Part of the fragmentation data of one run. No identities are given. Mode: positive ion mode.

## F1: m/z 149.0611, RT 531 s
> 50 %: [149.0621]
15–50 %: [105.0359]

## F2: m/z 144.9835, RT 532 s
> 50 %: [121.9620 144.9853]
15–50 %: [103.0492 123.9681]
≤ 15 %: [122.0812]

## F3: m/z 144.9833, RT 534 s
> 50 %: [121.9686 144.9873]
15–50 %: [103.9583 123.9602 131.9568]
≤ 15 %: [123.1552]

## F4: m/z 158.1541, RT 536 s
> 50 %: [158.1545]
15–50 %: [90.9790 141.0905]

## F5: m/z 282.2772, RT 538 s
> 50 %: [282.2760]
15–50 %: [128.0758 130.0904 151.1468 207.1081 211.1648 247.1429 247.2322]
≤ 15 %: [265.2459]

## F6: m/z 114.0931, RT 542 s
> 50 %: [114.0926]
≤ 15 %: [114.0305]

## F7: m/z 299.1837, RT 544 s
> 50 %: [169.1161 251.1790]
15–50 %: [179.1453 255.0249 255.7324]

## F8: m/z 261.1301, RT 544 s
> 50 %: [261.1272]
15–50 %: [184.0923 226.0081 259.1310]
≤ 15 %: [154.0043]

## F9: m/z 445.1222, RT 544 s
> 50 %: [359.0134 429.0706 432.0588 443.2885 443.3259]
15–50 %: [107.9641 180.0831 207.0589 225.0316 249.9816 258.9960 295.9576 333.0558 342.0340 359.9410 359.9782 361.0069 397.9625 429.0067 442.2730 443.1400 445.1273]

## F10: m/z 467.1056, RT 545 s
> 50 %: [203.0330 203.1273 233.0747 310.2863 407.7369 422.8120 448.4568 449.0932 465.3619]
15–50 %: [218.0614 273.0815 431.1536 464.5550]

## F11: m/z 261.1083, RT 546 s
> 50 %: [261.1082 261.1331]
15–50 %: [260.1451 260.2182]
≤ 15 %: [261.0484]

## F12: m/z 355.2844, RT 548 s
> 50 %: [355.2817]
≤ 15 %: [222.0569 224.0522 329.1658 337.2007 353.1295 353.2672]

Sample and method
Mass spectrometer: maXis
Sample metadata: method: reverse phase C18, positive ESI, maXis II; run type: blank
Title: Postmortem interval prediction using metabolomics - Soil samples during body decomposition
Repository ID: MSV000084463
